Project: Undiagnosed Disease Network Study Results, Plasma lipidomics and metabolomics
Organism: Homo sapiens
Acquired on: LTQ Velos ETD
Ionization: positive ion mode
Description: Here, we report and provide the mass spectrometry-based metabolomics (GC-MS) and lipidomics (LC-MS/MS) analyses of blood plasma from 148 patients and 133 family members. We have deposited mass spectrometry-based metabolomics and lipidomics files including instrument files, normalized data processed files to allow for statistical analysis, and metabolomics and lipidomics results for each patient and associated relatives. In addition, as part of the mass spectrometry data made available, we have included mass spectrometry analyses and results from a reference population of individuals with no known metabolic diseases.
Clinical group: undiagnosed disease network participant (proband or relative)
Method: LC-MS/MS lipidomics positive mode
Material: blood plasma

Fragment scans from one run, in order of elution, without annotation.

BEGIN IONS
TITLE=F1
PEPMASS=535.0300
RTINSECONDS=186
144.084 8
188.074 78
293.958 27
301.980 28
302.988 17
347.968 34
348.976 100
349.983 9
489.029 4
535.035 87
END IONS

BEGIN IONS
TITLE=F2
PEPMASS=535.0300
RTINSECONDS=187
188.046 77
301.951 25
347.890 100
349.959 9
464.026 18
475.194 12
488.985 17
490.997 22
516.500 7
517.338 9
END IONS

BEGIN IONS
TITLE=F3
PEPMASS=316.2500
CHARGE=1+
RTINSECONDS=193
85.016 23
216.175 3
256.218 4
257.132 100
257.739 4
297.956 2
END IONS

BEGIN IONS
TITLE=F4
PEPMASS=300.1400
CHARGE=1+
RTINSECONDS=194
169.169 4
254.195 3
283.049 100
283.735 4
END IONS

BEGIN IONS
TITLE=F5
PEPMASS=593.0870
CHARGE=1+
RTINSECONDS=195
188.074 44
301.979 10
343.165 18
344.172 43
347.969 17
348.975 28
467.241 8
468.248 21
469.257 11
535.035 100
END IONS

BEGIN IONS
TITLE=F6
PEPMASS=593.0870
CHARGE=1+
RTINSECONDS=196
421.153 3
467.281 5
468.197 6
469.212 3
510.881 7
533.041 8
534.966 100
574.738 11
575.430 7
576.479 4
END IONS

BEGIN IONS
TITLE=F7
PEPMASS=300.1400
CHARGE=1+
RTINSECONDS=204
241.061 2
268.114 2
272.208 3
283.191 100
END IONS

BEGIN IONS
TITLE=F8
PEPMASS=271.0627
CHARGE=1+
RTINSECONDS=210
121.095 8
137.071 5
147.144 6
197.158 13
209.177 13
211.201 16
229.227 8
243.262 9
253.172 100
254.203 7
END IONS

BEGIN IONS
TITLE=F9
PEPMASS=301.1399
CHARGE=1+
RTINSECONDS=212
240.152 14
241.093 15
245.086 5
255.225 17
257.225 16
259.156 6
268.883 9
273.158 5
283.063 100
284.128 40
END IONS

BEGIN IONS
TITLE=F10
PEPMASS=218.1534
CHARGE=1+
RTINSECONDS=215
57.987 35
91.102 27
126.068 39
134.159 36
158.122 100
162.157 26
176.140 51
177.040 41
187.145 31
200.153 42
END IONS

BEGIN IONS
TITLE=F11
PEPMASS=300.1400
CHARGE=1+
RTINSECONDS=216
225.159 5
226.284 4
254.266 2
255.178 5
257.027 2
264.269 2
272.257 4
281.345 4
282.959 100
283.851 5
END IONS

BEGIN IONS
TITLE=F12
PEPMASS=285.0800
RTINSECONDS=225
187.102 19
197.136 11
211.256 31
225.129 52
229.067 14
239.155 24
243.214 58
257.069 16
267.243 100
268.164 14
END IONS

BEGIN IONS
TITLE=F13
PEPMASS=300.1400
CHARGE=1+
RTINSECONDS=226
225.193 6
226.207 6
240.208 8
241.045 8
242.190 6
255.016 6
272.216 12
277.150 7
282.220 48
283.123 100
END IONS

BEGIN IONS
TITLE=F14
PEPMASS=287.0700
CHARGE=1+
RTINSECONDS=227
116.026 2
128.943 3
177.036 10
201.004 100
202.051 15
205.026 2
227.150 3
240.922 3
269.214 11
END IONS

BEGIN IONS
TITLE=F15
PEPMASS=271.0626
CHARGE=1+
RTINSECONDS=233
131.145 19
197.122 25
211.148 27
213.036 14
227.177 15
229.202 23
239.177 36
243.222 18
252.261 13
253.234 100
END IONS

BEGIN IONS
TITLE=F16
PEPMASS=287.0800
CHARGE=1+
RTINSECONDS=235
129.023 3
201.189 100
202.118 9
227.042 5
230.098 4
241.085 4
257.203 5
259.268 4
269.123 15
270.189 4
END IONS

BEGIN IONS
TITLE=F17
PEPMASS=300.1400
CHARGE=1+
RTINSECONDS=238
189.202 2
213.192 2
282.193 14
283.174 100
END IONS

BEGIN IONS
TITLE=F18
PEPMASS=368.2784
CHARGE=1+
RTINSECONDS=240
85.054 41
109.091 11
123.053 11
133.057 8
147.120 6
157.032 9
189.143 100
207.164 53
253.078 5
309.213 41
END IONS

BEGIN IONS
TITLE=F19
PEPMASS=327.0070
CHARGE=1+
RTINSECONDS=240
98.984 2
116.052 100
210.954 3
228.965 2
297.968 7
327.007 47
END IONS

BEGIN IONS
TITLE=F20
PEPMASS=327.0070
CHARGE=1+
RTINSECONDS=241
116.111 30
133.083 42
177.149 21
185.192 34
251.026 78
253.277 41
263.185 16
267.233 62
308.333 20
309.225 100
END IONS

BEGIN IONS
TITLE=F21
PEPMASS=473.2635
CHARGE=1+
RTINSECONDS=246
327.138 15
356.375 13
357.168 24
371.109 13
383.061 14
412.878 25
414.959 65
437.298 33
455.292 100
456.385 13
END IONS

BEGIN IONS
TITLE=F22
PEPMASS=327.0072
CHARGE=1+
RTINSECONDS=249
116.115 80
133.146 88
221.196 27
239.196 28
250.951 100
253.301 56
267.000 71
283.231 22
308.324 33
309.267 79
END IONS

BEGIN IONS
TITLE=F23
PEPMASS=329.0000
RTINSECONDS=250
98.984 3
116.053 100
117.056 7
118.048 7
299.966 8
END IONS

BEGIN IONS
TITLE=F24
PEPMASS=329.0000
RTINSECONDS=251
116.108 20
250.818 47
252.952 90
255.115 16
269.018 54
273.017 14
284.344 17
292.954 14
310.200 26
311.186 100
END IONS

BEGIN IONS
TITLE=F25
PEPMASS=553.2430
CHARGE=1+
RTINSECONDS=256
108.918 6
166.042 6
195.039 6
313.121 7
328.045 6
369.183 12
413.228 8
439.128 31
495.190 100
502.964 7
END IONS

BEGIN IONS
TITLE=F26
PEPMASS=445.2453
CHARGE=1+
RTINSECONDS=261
145.105 18
204.939 21
253.196 18
271.206 63
300.144 31
341.018 34
385.177 24
409.312 35
427.319 73
445.246 100
END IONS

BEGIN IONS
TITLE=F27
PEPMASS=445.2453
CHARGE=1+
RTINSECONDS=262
271.236 16
333.237 12
362.969 14
384.998 33
387.027 18
399.395 8
409.347 28
427.337 64
429.081 100
436.777 10
END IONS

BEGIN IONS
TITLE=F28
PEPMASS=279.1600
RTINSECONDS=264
108.861 2
149.023 100
153.014 2
200.087 2
202.836 2
205.059 2
END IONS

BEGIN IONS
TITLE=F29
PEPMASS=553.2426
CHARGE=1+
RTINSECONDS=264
127.016 6
213.088 5
267.877 5
335.154 5
346.165 5
369.182 14
387.657 5
439.127 42
495.190 100
539.993 5
END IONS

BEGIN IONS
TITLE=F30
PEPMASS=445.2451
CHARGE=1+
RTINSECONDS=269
271.250 18
385.139 27
387.067 10
399.324 8
401.197 6
409.325 31
427.331 100
428.265 11
429.092 94
436.802 9
END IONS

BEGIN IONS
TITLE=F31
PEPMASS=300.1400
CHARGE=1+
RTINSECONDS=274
94.998 8
168.140 13
229.158 17
240.059 16
241.932 12
242.910 16
255.237 21
270.209 11
282.322 78
283.240 100
END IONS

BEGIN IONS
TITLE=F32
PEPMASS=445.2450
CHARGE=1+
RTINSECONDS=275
271.216 15
333.167 14
341.194 11
362.994 13
385.177 43
387.056 25
409.387 15
427.345 68
429.122 100
436.996 30
END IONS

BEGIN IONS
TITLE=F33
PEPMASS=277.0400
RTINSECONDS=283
129.120 56
160.977 100
198.973 14
217.219 8
219.232 11
221.079 66
235.070 5
241.230 7
249.233 9
259.225 21
END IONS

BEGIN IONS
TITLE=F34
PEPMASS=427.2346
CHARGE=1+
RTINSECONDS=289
185.209 67
203.062 22
269.191 23
297.198 26
315.186 100
345.036 12
367.137 7
368.968 5
409.306 38
410.259 31
END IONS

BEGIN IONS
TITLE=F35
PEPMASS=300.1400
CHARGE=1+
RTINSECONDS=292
198.834 33
200.222 38
239.962 36
241.187 28
254.126 17
258.838 34
264.035 27
265.220 18
282.179 98
283.325 100
END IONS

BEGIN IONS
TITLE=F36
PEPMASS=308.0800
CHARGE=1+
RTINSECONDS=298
91.054 4
129.073 14
140.991 3
143.088 2
160.973 64
171.120 17
176.110 4
277.036 100
END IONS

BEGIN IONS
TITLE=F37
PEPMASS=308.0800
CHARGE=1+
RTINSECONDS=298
129.155 8
171.091 10
176.204 15
218.159 9
248.102 3
276.343 5
277.010 100
277.722 2
289.249 4
290.096 10
END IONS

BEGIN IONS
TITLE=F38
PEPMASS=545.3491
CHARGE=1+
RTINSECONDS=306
450.133 24
462.907 26
478.086 31
484.967 70
487.082 75
489.066 28
501.012 20
526.405 34
527.291 100
536.564 28
END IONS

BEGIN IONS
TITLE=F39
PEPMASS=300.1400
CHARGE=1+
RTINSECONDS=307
168.047 62
177.197 19
227.187 20
240.120 45
243.089 35
259.150 40
261.052 27
277.076 29
281.219 27
283.251 100
END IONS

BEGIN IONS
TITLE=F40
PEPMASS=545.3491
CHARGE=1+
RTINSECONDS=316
245.083 22
419.205 43
462.828 24
478.172 34
485.155 100
496.921 22
526.682 31
527.421 54
528.174 35
536.125 38
END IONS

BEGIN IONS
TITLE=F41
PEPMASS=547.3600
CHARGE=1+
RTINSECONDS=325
371.146 7
462.370 4
465.066 5
487.273 11
488.216 3
489.065 7
528.742 27
529.521 41
530.381 100
538.447 11
END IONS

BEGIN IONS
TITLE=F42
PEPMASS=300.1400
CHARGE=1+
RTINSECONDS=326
199.151 9
214.969 10
227.134 7
239.089 12
240.124 15
258.876 17
265.313 34
272.336 7
282.216 60
283.146 100
END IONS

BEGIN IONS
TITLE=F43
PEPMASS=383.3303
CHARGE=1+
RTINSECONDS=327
147.178 9
157.185 11
163.167 12
175.162 15
247.273 8
253.320 10
257.272 11
323.170 21
365.324 100
366.355 13
END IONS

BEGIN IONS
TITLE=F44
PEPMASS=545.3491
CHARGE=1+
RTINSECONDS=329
281.021 17
388.398 13
415.452 11
485.103 17
487.147 20
501.220 18
509.280 17
527.334 100
528.387 11
539.480 25
END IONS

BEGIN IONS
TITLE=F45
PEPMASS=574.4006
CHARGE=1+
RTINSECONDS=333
183.816 59
184.074 83
293.971 70
448.238 62
455.189 99
479.106 67
486.652 63
507.114 61
555.347 70
556.539 100
END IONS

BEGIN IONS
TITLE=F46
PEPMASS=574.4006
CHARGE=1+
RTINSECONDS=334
480.967 17
488.443 32
493.031 17
514.039 25
516.204 24
529.518 19
538.986 17
555.556 33
556.421 100
557.325 45
END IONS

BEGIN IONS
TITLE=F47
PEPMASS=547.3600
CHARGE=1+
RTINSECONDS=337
262.199 4
371.199 5
464.927 4
487.254 9
489.059 8
503.109 6
528.550 25
529.391 95
530.341 100
538.344 13
END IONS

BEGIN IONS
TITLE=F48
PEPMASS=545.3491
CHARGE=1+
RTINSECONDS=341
186.188 51
366.824 32
386.148 34
411.262 46
463.149 73
485.246 73
487.268 100
510.392 70
526.575 56
527.458 70
END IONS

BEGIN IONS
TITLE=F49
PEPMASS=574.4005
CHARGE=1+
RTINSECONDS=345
385.356 12
455.210 13
488.256 11
489.137 14
514.168 13
516.552 10
539.190 12
555.600 15
556.494 100
557.395 53
END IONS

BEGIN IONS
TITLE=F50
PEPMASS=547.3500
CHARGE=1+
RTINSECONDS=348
371.200 4
455.220 6
475.217 8
487.067 8
488.398 5
528.656 23
529.419 88
530.344 100
538.194 80
538.882 21
END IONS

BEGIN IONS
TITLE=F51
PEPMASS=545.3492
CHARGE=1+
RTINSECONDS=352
184.049 47
186.105 50
228.122 16
269.105 24
345.395 19
421.210 18
470.525 20
526.390 100
527.447 85
528.203 29
END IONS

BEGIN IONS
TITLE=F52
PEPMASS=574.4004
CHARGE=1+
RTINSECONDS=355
455.282 21
488.369 33
514.310 31
515.168 19
516.316 23
529.413 23
538.196 16
555.498 30
556.490 100
557.371 69
END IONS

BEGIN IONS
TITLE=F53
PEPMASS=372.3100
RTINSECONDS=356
85.050 18
313.256 100
354.365 2
355.183 2
END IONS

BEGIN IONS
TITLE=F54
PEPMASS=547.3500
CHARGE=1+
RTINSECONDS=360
403.246 4
475.028 3
487.282 8
488.289 6
489.162 3
511.544 4
528.631 27
529.386 84
530.364 100
538.196 13
END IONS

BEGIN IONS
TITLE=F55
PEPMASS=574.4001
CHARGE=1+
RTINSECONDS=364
455.303 60
472.360 21
481.252 98
487.419 24
488.434 43
516.286 40
555.472 41
556.394 100
564.856 24
565.878 29
END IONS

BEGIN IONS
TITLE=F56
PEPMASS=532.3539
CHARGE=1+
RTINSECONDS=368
431.199 21
473.192 6
487.276 100
514.367 3
515.339 21
END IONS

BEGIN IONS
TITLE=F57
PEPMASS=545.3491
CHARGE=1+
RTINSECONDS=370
184.124 41
250.142 9
483.207 12
484.280 51
485.373 9
487.502 9
510.052 7
527.152 100
528.099 20
535.522 9
END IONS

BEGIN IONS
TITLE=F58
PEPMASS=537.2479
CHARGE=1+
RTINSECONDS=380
147.066 27
149.045 26
184.073 100
281.051 61
282.051 73
300.063 27
339.250 22
399.308 21
416.039 29
479.205 19
END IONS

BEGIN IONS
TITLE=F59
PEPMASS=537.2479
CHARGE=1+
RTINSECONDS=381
281.062 19
282.143 14
477.458 15
479.165 94
504.151 38
518.587 39
519.502 100
520.160 88
528.250 55
528.932 23
END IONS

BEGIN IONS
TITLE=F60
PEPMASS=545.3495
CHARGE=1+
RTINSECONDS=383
104.107 11
184.073 100
185.077 19
527.332 3
545.350 4
END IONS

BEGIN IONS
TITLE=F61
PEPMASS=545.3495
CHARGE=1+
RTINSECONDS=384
184.061 100
185.046 15
526.395 50
527.344 80
527.952 3
END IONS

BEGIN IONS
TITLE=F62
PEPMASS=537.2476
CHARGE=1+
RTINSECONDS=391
104.106 11
110.083 4
126.946 4
184.073 100
273.029 16
282.049 6
415.732 4
479.194 12
496.917 6
505.887 4
END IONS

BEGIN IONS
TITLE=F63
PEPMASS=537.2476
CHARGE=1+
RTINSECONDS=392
184.131 35
477.219 12
479.164 100
495.016 6
501.471 7
504.043 16
518.557 18
519.412 29
520.138 35
528.103 18
END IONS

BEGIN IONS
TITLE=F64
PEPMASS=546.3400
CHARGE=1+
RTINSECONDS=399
104.107 39
105.110 10
125.000 3
184.073 100
185.077 29
186.077 13
527.332 7
528.334 6
546.345 7
END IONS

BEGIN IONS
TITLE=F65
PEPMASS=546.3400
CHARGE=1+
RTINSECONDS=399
184.052 23
185.039 6
527.381 100
528.332 24
END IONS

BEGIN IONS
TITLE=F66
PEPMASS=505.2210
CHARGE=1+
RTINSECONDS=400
362.293 8
363.302 9
407.254 48
445.237 46
446.208 15
468.342 12
469.436 11
486.437 28
487.279 100
488.379 10
END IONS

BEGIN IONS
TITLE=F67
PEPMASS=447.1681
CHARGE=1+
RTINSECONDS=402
215.134 13
223.030 25
259.015 34
272.213 10
279.199 30
335.068 47
336.147 36
391.122 100
392.112 47
429.468 11
END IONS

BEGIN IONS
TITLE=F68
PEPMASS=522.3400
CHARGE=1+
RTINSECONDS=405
184.062 25
185.079 8
503.369 100
504.290 34
END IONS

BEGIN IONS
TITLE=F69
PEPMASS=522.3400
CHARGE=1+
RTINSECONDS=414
184.071 30
185.035 11
186.095 5
502.349 4
503.407 51
504.358 100
END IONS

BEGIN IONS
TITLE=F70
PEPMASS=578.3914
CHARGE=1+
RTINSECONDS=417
165.101 9
265.203 6
355.234 7
520.298 100
541.393 6
542.429 6
559.455 38
560.425 26
561.390 7
578.387 21
END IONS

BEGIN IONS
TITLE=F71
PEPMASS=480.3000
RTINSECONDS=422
104.107 100
105.109 3
167.993 11
184.073 17
218.762 3
324.206 4
337.274 13
338.277 21
339.280 56
425.745 3
END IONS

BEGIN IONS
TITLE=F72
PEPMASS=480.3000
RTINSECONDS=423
104.086 2
337.282 8
338.290 16
339.280 23
419.294 3
460.309 5
461.328 46
462.291 100
463.228 2
END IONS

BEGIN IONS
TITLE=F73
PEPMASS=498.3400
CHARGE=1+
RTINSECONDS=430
104.107 6
184.073 100
185.077 38
186.077 30
480.334 3
498.345 3
END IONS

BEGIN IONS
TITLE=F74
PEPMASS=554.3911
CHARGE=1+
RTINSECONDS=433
255.261 3
287.281 2
494.425 4
495.294 6
496.338 100
518.331 3
535.747 4
536.588 8
537.446 65
554.395 17
END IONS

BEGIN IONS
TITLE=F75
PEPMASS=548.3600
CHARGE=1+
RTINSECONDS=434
184.012 30
185.039 9
186.064 2
528.703 5
529.354 100
530.324 57
END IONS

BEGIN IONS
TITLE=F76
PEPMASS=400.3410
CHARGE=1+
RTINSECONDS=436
85.037 11
239.221 14
341.246 100
341.907 4
400.336 61
END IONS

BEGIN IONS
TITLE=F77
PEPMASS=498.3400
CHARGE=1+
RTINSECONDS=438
104.106 9
184.073 100
185.077 41
186.077 31
480.334 3
498.344 5
END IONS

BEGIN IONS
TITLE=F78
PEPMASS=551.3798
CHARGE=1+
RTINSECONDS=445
146.982 100
346.333 58
368.315 5
491.302 2
492.307 96
551.382 18
END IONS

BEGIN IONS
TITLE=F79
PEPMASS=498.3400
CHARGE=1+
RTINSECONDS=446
104.107 37
105.110 12
184.073 100
185.077 35
186.077 19
479.331 3
480.334 7
498.345 10
END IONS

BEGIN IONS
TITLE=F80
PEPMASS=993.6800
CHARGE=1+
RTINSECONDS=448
104.107 64
105.110 11
184.073 100
185.077 20
478.329 8
479.332 13
480.335 7
496.340 46
497.343 70
498.345 48
END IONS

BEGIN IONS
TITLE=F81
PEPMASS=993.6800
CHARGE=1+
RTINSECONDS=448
478.358 12
479.359 16
480.369 9
496.422 75
497.385 100
498.326 54
511.424 7
599.469 21
600.483 37
601.450 29
END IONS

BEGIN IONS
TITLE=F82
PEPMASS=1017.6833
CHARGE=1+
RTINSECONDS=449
104.107 16
125.000 2
184.073 100
478.329 5
496.340 28
522.355 7
END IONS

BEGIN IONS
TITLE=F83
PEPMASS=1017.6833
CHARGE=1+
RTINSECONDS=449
478.291 17
496.325 98
504.295 12
510.335 9
522.265 100
523.033 3
536.289 6
625.400 44
679.380 8
958.615 3
END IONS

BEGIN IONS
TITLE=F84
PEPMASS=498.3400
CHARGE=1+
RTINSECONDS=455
104.107 41
105.110 12
125.000 2
184.073 100
185.077 37
186.078 24
315.279 3
479.331 3
480.334 9
498.345 12
END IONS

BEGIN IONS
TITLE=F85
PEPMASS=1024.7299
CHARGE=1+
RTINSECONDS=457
104.107 58
125.000 2
184.073 100
258.110 3
478.329 10
496.340 51
497.342 6
511.388 10
529.399 52
530.402 6
END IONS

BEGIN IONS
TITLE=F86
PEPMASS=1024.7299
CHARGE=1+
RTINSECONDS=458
478.309 13
496.329 82
510.355 6
511.385 15
529.336 100
530.025 2
543.398 6
599.410 30
632.504 31
965.709 2
END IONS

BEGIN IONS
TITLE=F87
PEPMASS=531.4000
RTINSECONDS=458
104.107 45
105.110 13
184.073 100
185.077 34
186.077 20
512.391 9
513.394 14
531.405 59
END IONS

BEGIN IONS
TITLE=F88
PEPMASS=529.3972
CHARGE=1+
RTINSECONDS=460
184.041 44
185.051 6
511.452 94
512.418 100
END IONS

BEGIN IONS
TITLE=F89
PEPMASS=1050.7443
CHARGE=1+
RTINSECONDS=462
104.107 58
184.073 100
185.077 4
258.110 3
504.345 9
511.389 9
522.356 47
523.358 10
529.399 47
530.402 9
END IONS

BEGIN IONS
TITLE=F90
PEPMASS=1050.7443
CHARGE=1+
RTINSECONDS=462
504.329 15
511.370 15
522.322 96
523.293 3
529.343 100
536.326 6
543.406 7
625.445 33
632.477 33
991.678 2
END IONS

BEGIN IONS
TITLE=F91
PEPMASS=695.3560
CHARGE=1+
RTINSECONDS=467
184.081 58
307.272 33
308.297 25
555.999 22
620.554 18
637.641 32
656.677 19
677.704 63
678.623 100
686.743 14
END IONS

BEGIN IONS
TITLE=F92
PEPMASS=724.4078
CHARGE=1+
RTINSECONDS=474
517.953 12
541.474 4
621.378 12
637.479 13
638.378 100
665.440 6
705.986 5
706.666 20
707.643 20
714.106 12
END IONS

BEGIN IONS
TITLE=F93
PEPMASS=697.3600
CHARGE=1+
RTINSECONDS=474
636.551 6
637.317 100
638.369 16
639.407 3
655.197 2
659.352 24
660.375 4
679.405 18
680.480 8
688.406 7
END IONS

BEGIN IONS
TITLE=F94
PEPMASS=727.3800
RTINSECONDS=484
184.073 3
369.182 11
557.204 5
613.268 40
614.272 7
669.330 100
670.335 26
727.385 26
END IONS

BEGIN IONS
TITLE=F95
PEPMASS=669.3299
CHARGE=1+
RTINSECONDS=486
181.026 17
245.094 7
283.109 11
313.120 29
369.182 100
383.198 3
501.144 4
557.206 55
613.268 96
669.331 45
END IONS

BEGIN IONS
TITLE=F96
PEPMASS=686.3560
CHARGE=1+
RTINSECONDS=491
104.107 83
184.073 100
249.975 19
255.231 65
445.269 84
468.140 29
503.327 37
569.399 25
571.406 90
633.012 19
END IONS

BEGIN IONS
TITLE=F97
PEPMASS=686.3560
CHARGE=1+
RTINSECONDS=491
468.100 4
504.358 9
569.509 4
571.368 10
583.228 5
610.251 4
627.365 22
628.280 4
668.419 15
669.341 100
END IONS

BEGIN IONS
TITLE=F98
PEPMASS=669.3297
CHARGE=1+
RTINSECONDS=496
181.026 18
245.094 7
283.109 11
313.119 31
369.182 100
383.198 4
501.143 4
557.206 56
613.268 96
669.330 45
END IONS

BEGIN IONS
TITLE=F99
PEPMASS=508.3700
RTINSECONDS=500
104.119 100
125.023 3
184.057 19
240.066 3
431.289 8
448.324 2
449.420 9
450.349 2
490.494 27
END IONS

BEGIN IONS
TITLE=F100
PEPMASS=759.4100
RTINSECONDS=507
184.073 20
241.062 5
245.094 8
281.051 4
283.263 5
284.265 2
301.156 4
371.197 6
401.208 100
701.356 50
END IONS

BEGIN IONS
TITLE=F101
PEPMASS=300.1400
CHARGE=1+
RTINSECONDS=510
109.000 39
177.220 38
199.922 46
239.946 100
241.782 60
243.280 98
247.245 66
259.241 70
272.266 37
290.025 33
END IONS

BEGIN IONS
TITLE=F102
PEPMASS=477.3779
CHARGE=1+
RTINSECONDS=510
104.992 34
164.920 8
167.993 23
277.216 9
301.211 100
309.242 9
417.373 6
431.388 5
441.372 16
459.382 12
END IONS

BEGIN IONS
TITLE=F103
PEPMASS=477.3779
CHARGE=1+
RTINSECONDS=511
301.185 100
302.199 8
417.203 21
419.247 34
431.450 12
435.281 7
441.456 39
459.349 93
460.244 62
468.811 6
END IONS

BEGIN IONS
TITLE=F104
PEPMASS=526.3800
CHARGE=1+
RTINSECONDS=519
104.107 4
184.073 100
185.077 38
186.077 27
508.367 4
526.376 15
END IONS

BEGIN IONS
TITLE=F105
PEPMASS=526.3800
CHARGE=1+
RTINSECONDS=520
184.061 86
185.067 35
186.047 20
506.436 4
507.414 43
508.389 100
509.365 6
END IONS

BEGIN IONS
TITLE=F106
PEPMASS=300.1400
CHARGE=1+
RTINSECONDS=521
214.092 15
216.267 18
224.281 23
239.278 45
240.261 73
241.131 100
257.229 18
259.109 31
263.175 17
264.269 36
END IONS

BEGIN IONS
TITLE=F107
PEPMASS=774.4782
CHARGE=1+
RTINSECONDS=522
546.280 16
565.252 12
671.179 8
689.378 14
714.389 18
715.458 9
716.441 13
756.598 24
757.585 100
761.273 9
END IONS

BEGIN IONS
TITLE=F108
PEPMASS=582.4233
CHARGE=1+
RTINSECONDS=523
283.273 20
371.188 9
441.791 9
522.346 8
524.400 19
526.279 27
546.463 13
564.351 19
565.403 100
573.618 63
END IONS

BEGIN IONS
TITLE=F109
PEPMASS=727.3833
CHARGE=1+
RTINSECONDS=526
327.220 100
328.140 27
642.388 14
645.276 19
667.460 36
668.396 14
669.369 86
691.256 15
708.427 13
709.478 28
END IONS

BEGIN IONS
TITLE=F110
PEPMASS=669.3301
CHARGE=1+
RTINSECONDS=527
181.026 19
245.094 8
283.109 11
313.120 31
369.182 100
383.198 4
501.144 4
557.206 56
613.268 95
669.331 43
END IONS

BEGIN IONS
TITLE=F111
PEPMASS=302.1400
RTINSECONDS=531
284.267 3
302.144 100
END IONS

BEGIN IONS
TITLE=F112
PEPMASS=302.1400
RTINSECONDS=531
240.262 2
284.252 100
285.292 39
END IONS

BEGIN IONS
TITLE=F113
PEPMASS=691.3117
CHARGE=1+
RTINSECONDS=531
184.073 19
185.077 1
327.227 5
691.312 100
END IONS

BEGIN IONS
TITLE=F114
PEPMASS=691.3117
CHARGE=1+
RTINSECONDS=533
184.036 100
327.229 29
413.273 12
606.134 9
609.400 10
631.372 19
632.474 9
673.567 31
674.470 28
682.043 13
END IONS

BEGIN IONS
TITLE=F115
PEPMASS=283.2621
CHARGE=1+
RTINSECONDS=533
81.071 9
89.109 18
133.113 22
177.157 35
185.126 10
195.149 10
237.138 13
247.213 30
265.258 100
266.266 46
END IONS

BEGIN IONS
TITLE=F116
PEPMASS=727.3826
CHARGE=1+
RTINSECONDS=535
104.992 6
164.920 14
184.072 11
327.227 100
328.230 28
451.215 2
454.356 2
601.214 3
613.282 3
651.237 2
END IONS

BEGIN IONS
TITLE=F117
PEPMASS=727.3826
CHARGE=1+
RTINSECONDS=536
327.173 100
328.099 26
329.213 12
645.371 12
666.345 7
667.376 28
668.397 25
669.461 23
708.744 10
709.644 15
END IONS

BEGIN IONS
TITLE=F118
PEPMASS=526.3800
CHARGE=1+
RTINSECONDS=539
104.107 40
105.110 11
184.073 100
185.077 35
186.077 20
507.363 5
508.365 10
526.376 23
END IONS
